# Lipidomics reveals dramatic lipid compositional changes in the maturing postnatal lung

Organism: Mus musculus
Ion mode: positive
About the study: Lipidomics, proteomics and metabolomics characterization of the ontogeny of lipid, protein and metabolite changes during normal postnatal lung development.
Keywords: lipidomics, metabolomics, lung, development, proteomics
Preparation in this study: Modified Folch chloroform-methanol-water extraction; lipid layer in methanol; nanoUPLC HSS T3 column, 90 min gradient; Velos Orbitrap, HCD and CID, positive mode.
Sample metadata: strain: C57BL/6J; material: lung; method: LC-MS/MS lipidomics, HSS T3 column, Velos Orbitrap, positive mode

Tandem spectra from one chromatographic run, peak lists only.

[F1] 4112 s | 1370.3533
strong (>30%): 313.1083 355.0549 357.0096 372.1653 430.1291 431.1609 505.1586 506.2625 683.0980 906.3180 981.3024 1102.2135 1337.4929
medium (5-30%): 282.0414 311.2386 340.9946 1336.8153 1352.0479

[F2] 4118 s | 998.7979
strong (>30%): 652.6023 677.5773 981.8182
medium (5-30%): 624.6147 649.5677 650.5706 651.6010 653.5605 671.5397 674.6125 675.5845 676.5505 678.5995 679.5835 700.5431 701.5552 963.9175
weak (<5%): 648.5540

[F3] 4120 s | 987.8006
strong (>30%): 626.5928 969.9122 970.7448 987.7965
medium (5-30%): 623.6017 624.5209 625.5198 641.3805 642.4939 653.6862 659.6366 666.5491 668.6587 690.2069 702.6040 713.5603 714.5363 952.7756

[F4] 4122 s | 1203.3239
strong (>30%): 281.0016 341.0663 355.0137 356.0023 429.0381 430.0766 431.1251 503.0739
medium (5-30%): 266.9737 282.0569 283.0334 327.0440 342.0299 343.0674 357.0601 504.1256 505.0894 1187.1935

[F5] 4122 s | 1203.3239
strong (>30%): 281.0624 340.9898 355.0936 356.1443 429.0128 430.0553 503.1588 504.2009
medium (5-30%): 248.9554 265.0207 267.0372 282.0006 325.0633 325.9742 342.0400 369.1168 1170.0818 1186.2592

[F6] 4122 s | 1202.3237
strong (>30%): 281.0000 340.9637 355.0226 429.0260 503.0688
medium (5-30%): 267.0676 324.9429 326.9238 369.1322 415.0070 1185.2288
weak (<5%): 248.9655 264.9677 295.0049 946.4082 947.2466 1168.6060 1169.2920

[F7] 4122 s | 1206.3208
strong (>30%): 280.9608 282.0560 282.9972 341.1190 342.0219 343.0633 355.0886 356.1592 357.0889 429.0798 430.0897 431.1414 432.0910 503.1830 504.1333 505.1252
medium (5-30%): 358.0377 1189.3586

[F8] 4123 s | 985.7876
strong (>30%): 652.6190 968.8270
medium (5-30%): 636.5540 637.6462 638.5325 639.6218 651.5938 686.5566 687.6407 688.6278 700.5586 950.8722 953.8556 967.9308
weak (<5%): 624.6263 650.7114 653.6682 654.4595

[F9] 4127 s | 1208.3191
strong (>30%): 281.1219 283.0488 284.0298 342.0196 343.0225 356.0715 357.1480 358.0742 429.0160 430.1825 431.1563 432.1266 433.1021 505.1019 506.1726 507.0820 1208.3232
medium (5-30%): 504.1826

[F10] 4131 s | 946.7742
strong (>30%): 625.5426 929.8113
medium (5-30%): 313.2709 599.5392 600.5378 601.5581 623.5201 624.5432 627.5801 647.5168 649.5474 651.5710 673.5696 911.8601
weak (<5%): 314.2819 597.5081 675.5634 701.6440

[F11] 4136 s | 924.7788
strong (>30%): 578.5251 907.7518
medium (5-30%): 576.5223 577.5403 579.4933 597.4840 600.5089 601.5237 625.5518 626.5150 627.5347 645.5309 650.5118 669.5120 889.7432
weak (<5%): 575.5293 906.7344 908.4515

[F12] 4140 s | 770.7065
strong (>30%): 495.4814 496.4765 497.4378 524.5007 525.4882 552.5142 553.5146
medium (5-30%): 468.5104 469.4283 523.5370 551.5084
weak (<5%): 467.4564 498.0839 526.4135 554.5632 581.6273 629.6602 752.5845

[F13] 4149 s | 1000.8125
strong (>30%): 983.8154
medium (5-30%): 650.5343 651.5394 652.5596 653.5557 679.5989 700.5742 701.5634 702.5587 703.5946 965.8809
weak (<5%): 649.5480 654.5874 655.6385 676.6267 677.5857 678.6271 982.8071

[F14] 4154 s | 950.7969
strong (>30%): 933.8151
medium (5-30%): 600.5549 601.5461 602.5621 603.5446 650.5809 651.5750 652.5738 653.5671 915.7599
weak (<5%): 604.5393 605.5298 625.5765 626.5553 627.6324 649.5444 933.0220 934.7241

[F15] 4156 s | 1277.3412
strong (>30%): 281.0444 341.0690 355.0221 356.0677 429.1187 430.1397 431.1624 503.1250
medium (5-30%): 282.1087 327.0258 342.0582 357.0994 415.0892 416.1980 504.2433 505.1900 579.1261 1244.6547

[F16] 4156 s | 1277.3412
strong (>30%): 280.9847 282.0727 340.9987 355.0269 355.9813 429.1324 430.0540 503.1008 504.1743
medium (5-30%): 267.2567 325.1341 326.9484 341.9743 415.0275 577.0594 578.2461 1244.3267 1260.1729

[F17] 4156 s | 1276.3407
strong (>30%): 281.0003 340.9668 355.0124 429.0469 503.0989
medium (5-30%): 265.0229 266.9697 325.0143 326.9353 369.0324 414.9824 577.1897 1243.2115
weak (<5%): 295.1078 430.0704 504.1235 947.2566 1259.4299

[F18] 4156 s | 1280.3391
strong (>30%): 281.0145 340.9190 354.9961 356.1190 356.9841 429.0419 430.1357 431.0274 503.1452 504.2560 505.1618
medium (5-30%): 266.9852 282.0703 342.1107 358.0385 431.9784 433.1423 506.1315

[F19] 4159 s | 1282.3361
strong (>30%): 281.0197 343.1014 355.1196 356.1114 357.0776 358.1146 429.9435 431.1172 432.0872 433.1653 503.1631 504.1637 505.1855 506.1299 507.0414 1248.7981
medium (5-30%): 282.9530 417.1223

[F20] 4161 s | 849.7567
strong (>30%): 549.4850 550.4860 551.4845 552.4984 575.5062 576.4894 603.5533 604.5143 832.7611
medium (5-30%): 547.5441 548.5037 574.5715 577.5114 578.5109 579.5682 602.5417 814.7971 831.7645

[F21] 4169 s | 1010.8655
strong (>30%): 665.6021 950.8517 992.8986 993.7465
medium (5-30%): 311.2964 327.3325 575.7881 601.4257 637.5591 663.6632 697.8345 723.5521 796.7225 872.0182 934.7524 952.9210 956.9447 975.9559

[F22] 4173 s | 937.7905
strong (>30%): 920.7728
medium (5-30%): 589.5032 590.5504 637.5753 638.5194 639.6167 640.5833 649.4944 650.6081 651.6055 652.5366 902.7880 937.7882
weak (<5%): 575.5158 588.5225 592.6411 919.8784 921.7074

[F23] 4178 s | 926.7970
strong (>30%): 909.7738
medium (5-30%): 578.5482 579.5459 580.5339 581.5283 600.5432 601.5542 602.5526 603.5380 626.5896 627.5358 628.5613 629.5673 891.7720 908.9098
weak (<5%): 599.5037 625.5968 910.5275

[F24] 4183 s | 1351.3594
strong (>30%): 281.0058 341.0326 355.0257 356.0338 429.0730 430.0557 431.0813 503.1350
medium (5-30%): 324.9984 327.0206 342.0564 343.0286 357.0124 369.1472 415.1039 504.0991 505.1004 1319.2139

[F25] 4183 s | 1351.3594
strong (>30%): 281.0176 340.9785 355.0325 356.0710 429.0403 430.0147 503.0621
medium (5-30%): 282.0230 325.0807 326.0657 326.9815 341.9510 415.0481 504.0764 577.1998 1095.7156 1317.6829 1318.3330

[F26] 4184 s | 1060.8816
strong (>30%): 551.4728 1001.1313 1002.9081 1042.9066 1043.9003
medium (5-30%): 431.1827 585.5663 614.7504 671.5633 774.6826 779.5322 967.8982 984.5496 985.8257 990.8351 999.8882 1007.7667 1024.7744

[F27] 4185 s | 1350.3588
strong (>30%): 341.0815 355.0456 429.0526 503.1664
medium (5-30%): 281.0110 325.0375 326.9996 369.0028 415.0590 577.1171 1316.9602
weak (<5%): 294.9864 356.0396 401.0667 651.1865 872.9185 1095.3287 1333.0686

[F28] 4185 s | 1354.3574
strong (>30%): 341.0523 355.0712 356.0585 357.0150 429.0414 430.0710 431.0483 432.1160 503.0912 504.0548 505.1290
medium (5-30%): 280.9272 282.9867 326.9351 342.1147 342.9752 506.0810 1321.2249

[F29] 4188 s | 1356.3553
strong (>30%): 283.0198 341.0564 341.9718 343.0417 344.0955 355.0635 356.1005 357.0801 358.0895 429.0898 430.0648 431.0625 432.0961 433.0810 503.1572 505.1691 506.1190 1323.2167

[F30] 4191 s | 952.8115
strong (>30%): 935.8029
medium (5-30%): 602.5726 603.5500 604.5684 605.5544 606.5424 607.5479 628.5538 629.5697 652.5803 653.5844 654.5654 655.5973 917.7513
weak (<5%): 626.5662 627.5512 651.6792 936.5891

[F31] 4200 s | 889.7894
strong (>30%): 551.4238 552.5041 577.4748 616.5172 854.6232 871.7560 872.7733 889.7993
medium (5-30%): 313.2786 533.5372 559.4403 576.5916 578.4600 592.6515 601.6226 607.5690 615.6101 633.5613

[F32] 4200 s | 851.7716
strong (>30%): 551.4921 552.5074 553.5101 554.5032 576.5331 577.5181 578.5183
medium (5-30%): 549.4982 550.5043 575.5213 579.5195 580.5153 604.5175 605.5243 606.5135 834.7358
weak (<5%): 525.4976 833.7513

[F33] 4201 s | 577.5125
strong (>30%): 239.1844 265.2042 577.5057
medium (5-30%): 135.0140 247.1709 313.2418 319.2095 320.1952 321.2314 503.4586
weak (<5%): 121.0845 123.0682 137.0616 149.0807 151.0592 163.0799 165.0910 221.1571

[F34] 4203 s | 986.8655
strong (>30%): 641.5720 665.5593 951.9059 968.8048 969.9210
medium (5-30%): 311.2076 355.2828 409.3348 639.5669 642.7156 651.5444 653.7298 671.6919 695.5338 748.6349 776.5077 909.8853 924.7460

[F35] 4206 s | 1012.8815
strong (>30%): 667.6368 954.8251 994.8558 995.9381
medium (5-30%): 579.7648 609.5698 619.6395 638.4263 665.7547 683.5565 697.4396 756.5433 869.6982 919.8418 925.3435 936.8094 938.1832 971.1742

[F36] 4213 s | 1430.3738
strong (>30%): 327.0184 341.0281 356.0012 357.1831 429.1044 431.1522 432.4330 433.8689
medium (5-30%): 329.1192 342.1071 343.1028 355.1530 358.1818 401.1906 503.2603 1098.7970 1323.4122 1397.2076

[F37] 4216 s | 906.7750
strong (>30%): 561.5294 889.7572
medium (5-30%): 591.5898 593.5231 609.5552 623.5087 624.5754 625.5337 626.5521 633.5919 647.4889 649.5991 871.6877 889.1163
weak (<5%): 311.1574 585.5825 597.5823 615.4656

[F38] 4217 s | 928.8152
strong (>30%): 911.8470
medium (5-30%): 601.5800 602.5634 603.5675 627.5922 628.5844 629.5739 630.5706 631.5858 893.8220 911.1957
weak (<5%): 599.6818 600.5785 604.5374 605.5453 633.6185 655.7499 912.7888

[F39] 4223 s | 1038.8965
strong (>30%): 978.9059 980.9436 1020.8452 1021.9041
medium (5-30%): 654.9244 693.6377 695.7607 737.5162 792.7747 824.6165 827.8914 844.9142 892.8521 979.9531 997.1035 1004.0162 1006.8451 1022.5398

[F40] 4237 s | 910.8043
strong (>30%): 315.2494 577.5275 578.5433 579.5562 625.5339 626.5472 628.5619 653.5996 654.5542 892.7982 910.8044
medium (5-30%): 313.2132 316.2122 371.2576 580.5356 627.5529 891.8204 893.8716

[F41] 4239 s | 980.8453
strong (>30%): 963.8297
medium (5-30%): 630.5671 631.5507 654.5560 655.5676 680.5958 681.5750 683.6023
weak (<5%): 603.5843 604.5400 605.5426 629.5647 653.6115 679.5876 682.5842 707.6346 945.8373 962.9255

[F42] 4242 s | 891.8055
strong (>30%): 313.2415 551.5848 561.6091 575.5596 576.4852 578.5800 592.5892 593.5917 594.6333 609.5214 611.5181 617.4969 618.6091 635.6219 649.6255 651.6923 873.7659 874.8696

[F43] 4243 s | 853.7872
strong (>30%): 552.5885 553.5823 554.5525 578.6033 579.5641 580.5457
medium (5-30%): 551.5930 577.5908 836.8707
weak (<5%): 550.6370 555.5669 581.6409 606.6503 607.5731 608.6526 835.9095

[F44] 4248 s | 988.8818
strong (>30%): 667.6327 732.6893 928.7323 970.8635 971.8967
medium (5-30%): 313.2989 615.6262 638.5956 643.5872 704.6897 705.6624 706.5458 708.6007 807.6079 925.7241 931.0135 935.8933 941.1825

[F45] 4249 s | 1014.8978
strong (>30%): 996.8651 997.8182
medium (5-30%): 341.2841 577.5987 589.6373 593.7286 605.5428 607.5387 623.4971 872.8918 874.0144 887.6375 898.0670 928.8037 941.9006 962.3518 978.9745 979.7314

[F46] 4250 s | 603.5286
strong (>30%): 265.2099 603.5222
medium (5-30%): 135.0184 149.0323 151.0388 163.1031 247.1671 263.1546 291.2189 319.1800 321.2319 339.2387 347.2497 529.4768
weak (<5%): 165.0943 341.2462 511.4330 547.4878

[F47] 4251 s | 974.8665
strong (>30%): 579.6311 605.5708 621.5632 629.5979 673.5610 939.7542 956.6512 957.8995
medium (5-30%): 577.4594 603.5735 625.6224 627.5631 631.6295 637.5250 653.6396 659.5499 701.6338 957.2611

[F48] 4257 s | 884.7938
strong (>30%): 538.4948 867.7892
medium (5-30%): 535.6029 537.5192 539.5165 561.5400 587.5532 611.5157 625.5203 626.5200 627.5178 867.1235
weak (<5%): 585.5928 599.4956 601.5967 610.5375 849.5198 868.9050

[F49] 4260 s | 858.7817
strong (>30%): 509.4772 841.7440
medium (5-30%): 441.3285 442.2997 563.5192 585.5291 592.4109 599.5631 600.4988 601.4884 602.5255 613.6069
weak (<5%): 443.3543 537.5956 559.4940 591.3893 627.6086 840.6783

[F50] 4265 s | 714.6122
strong (>30%): 369.3276
medium (5-30%): 603.6452 696.4580 697.6818
weak (<5%): 205.9700 277.2654 369.9337 469.4035 496.2648 499.4817 505.4160 551.5524 572.7058 579.2096 615.4602 629.6240 661.2903 672.6946

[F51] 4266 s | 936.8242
strong (>30%): 919.8110
medium (5-30%): 587.5318 589.5329 590.5563 591.6208 637.6547 639.5762 651.5300 652.5274 653.6158 679.5552 919.0812
weak (<5%): 561.6401 605.6244 613.5652 615.5903 678.5670 901.8080

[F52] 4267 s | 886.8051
strong (>30%): 602.5079 868.7686 869.7931
medium (5-30%): 289.2148 537.5406 538.4987 539.5442 564.5621 565.5017 579.5303 580.6135 601.5150 604.5510 612.5868 613.6234 629.5643 630.6145 886.8009

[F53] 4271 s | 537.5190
strong (>30%): 141.1265 155.1461 225.2145 263.2331 281.1753 297.3293 520.1683
medium (5-30%): 99.1301 113.0417 127.1510 169.1303 183.1925 239.2353 257.2338 282.0973 504.1758 519.4332 521.0813

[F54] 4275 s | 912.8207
strong (>30%): 895.8114
medium (5-30%): 315.2593 316.1947 371.2622 563.6284 564.5597 565.5809 579.5488 580.5226 591.6468 612.6304 613.6199 627.5741 628.5399 655.6742 656.6558 894.8287
weak (<5%): 653.5687

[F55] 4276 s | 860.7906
strong (>30%): 587.5574 843.8002
medium (5-30%): 537.7920 538.5378 539.5621 561.5933 563.5123 601.5083 602.6431 603.4955 842.9631
weak (<5%): 443.2919 575.5854 577.6105 586.5244 604.5763 825.8782 844.6864

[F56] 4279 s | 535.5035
strong (>30%): 281.1367 289.2452 307.3061 503.1935 517.3598 518.9664
medium (5-30%): 121.1622 135.0226 137.0541 141.1505 149.1440 151.1720 155.1136 163.1468 237.1991 253.2254 263.2803 279.2655

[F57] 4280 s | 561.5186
strong (>30%): 263.2461 281.2469 305.3286 307.2924 319.2165 321.2598
medium (5-30%): 135.1343 137.0926 141.1222 149.0592 161.1295 175.1552 221.1548 225.2570 245.2481 287.3534 289.2628 543.4697

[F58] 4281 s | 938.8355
strong (>30%): 605.5437 606.5704 653.5308 654.5516 920.8208 921.8180
medium (5-30%): 315.2076 316.1896 341.2668 371.3176 579.6378 607.6069 655.6342 656.5671 681.5881 682.5642 919.8313 938.8220

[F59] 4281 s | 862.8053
strong (>30%): 563.6334 565.5491 589.5112 845.7943
medium (5-30%): 561.4865 562.5651 564.5399 575.4697 577.5310 578.4955 579.6243 580.6885 587.5656 588.6017 603.6112 606.5290 827.7751 844.7935

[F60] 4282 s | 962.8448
strong (>30%): 945.8828
medium (5-30%): 589.5645 615.5942 617.6212 637.5859 677.6265 678.6123 679.5820 927.9077 944.8734
weak (<5%): 587.5887 611.6429 639.6090 641.6089 663.6786 676.9058 706.6636 928.7892

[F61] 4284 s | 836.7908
strong (>30%): 184.0144 537.5162 538.5607 539.5811 562.6750 563.5127 577.6026 818.8148 819.8093
medium (5-30%): 517.4949 551.4762 553.6266 561.5527 565.6387 576.6771 651.5073 777.6466 801.7521

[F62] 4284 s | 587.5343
strong (>30%): 289.2313 305.3524 307.2739 529.5059 569.5598
medium (5-30%): 135.0749 149.0120 163.1391 177.1584 191.2372 245.2205 263.2994 319.2764 321.3337 433.4305 489.4679 527.6110 531.5744

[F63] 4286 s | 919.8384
strong (>30%): 563.5269 589.5789 603.5370 604.5870 618.6667 620.5935 622.5635 637.6107 677.6079 901.7843 902.8176
medium (5-30%): 617.6995 619.6503 621.5771 649.6501 651.6187 663.6543 679.6531

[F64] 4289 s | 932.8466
strong (>30%): 604.5792 605.5781 631.6021 632.6003 633.5947 658.5958 659.5822 915.8317
medium (5-30%): 578.5655 579.5517 603.5375 606.5784 607.5734 630.5834 634.5626 635.6082 657.5955 914.9802

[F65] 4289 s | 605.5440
strong (>30%): 265.2003 605.5525
medium (5-30%): 247.1555 266.1725 267.2071 293.2287 321.2058 341.2551 531.4989
weak (<5%): 135.0393 137.0515 149.0327 151.0477 165.0736 239.1783 249.1776 275.1831 349.2812

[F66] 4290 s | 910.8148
strong (>30%): 627.5388 653.5831 893.8768 910.8210
medium (5-30%): 240.2772 537.6206 563.5907 565.6387 589.6235 591.6635 611.5992 625.5688 626.5499 628.5741 637.6941 654.6012
weak (<5%): 577.6328 651.6205

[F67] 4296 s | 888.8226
strong (>30%): 603.5046 604.5360 605.5348 606.5366 870.7677 871.7936
medium (5-30%): 530.5392 538.6230 539.5482 563.5188 564.5408 565.5726 589.5164 591.5074 614.5160 615.6139 631.5348 632.6107

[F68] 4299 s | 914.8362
strong (>30%): 629.5337 630.5605 657.5760 658.5591 896.8586 897.8010
medium (5-30%): 555.4644 556.4768 564.5101 565.6299 574.6124 584.5676 601.5271 602.5350 631.5752 632.6301 641.6171 895.8795

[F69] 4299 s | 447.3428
strong (>30%): 141.0219 289.0481 307.1013
medium (5-30%): 85.0778 430.9865
weak (<5%): 83.1011 149.0198 166.9768 289.7925 411.2037 429.2314 447.3386

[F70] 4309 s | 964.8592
strong (>30%): 947.8469
medium (5-30%): 589.5978 615.5975 617.6138 618.6436 619.5854 665.5322 946.8588
weak (<5%): 625.5532 639.5031 641.5072 667.6016 679.5893 680.6243 682.6479 705.6581 707.5886 929.8969

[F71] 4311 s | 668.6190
strong (>30%): 369.3441 370.4224 371.4016
medium (5-30%): 650.7171 651.6673
weak (<5%): 179.2114 196.2359 203.1124 233.1213 300.3499 413.3801 452.2730 524.4534 550.2555 577.2979 597.4044 609.4849 652.6570

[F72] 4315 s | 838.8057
strong (>30%): 184.0604 539.6279 564.5547 565.6425 779.6934 820.7479 821.7354
medium (5-30%): 537.3979 538.5107 579.6787 653.6926 721.5010 761.7415 776.6329 778.7474 780.3888 804.7069 822.4917

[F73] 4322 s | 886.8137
strong (>30%): 565.6451 869.7723
medium (5-30%): 287.2658 537.5953 585.5403 601.6590 613.6637 627.4534 629.5659
weak (<5%): 240.2807 566.5782 589.7656 599.3940 602.5129 604.6437 851.8325 868.6199 870.5239

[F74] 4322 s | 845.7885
strong (>30%): 563.5126 589.5559
medium (5-30%): 183.9748 321.1862 537.5009 565.5222 577.4974 603.5105 827.7954 828.6874
weak (<5%): 185.0395 281.2016 523.4332 561.4949 564.4033 571.6134 590.3589 617.5646
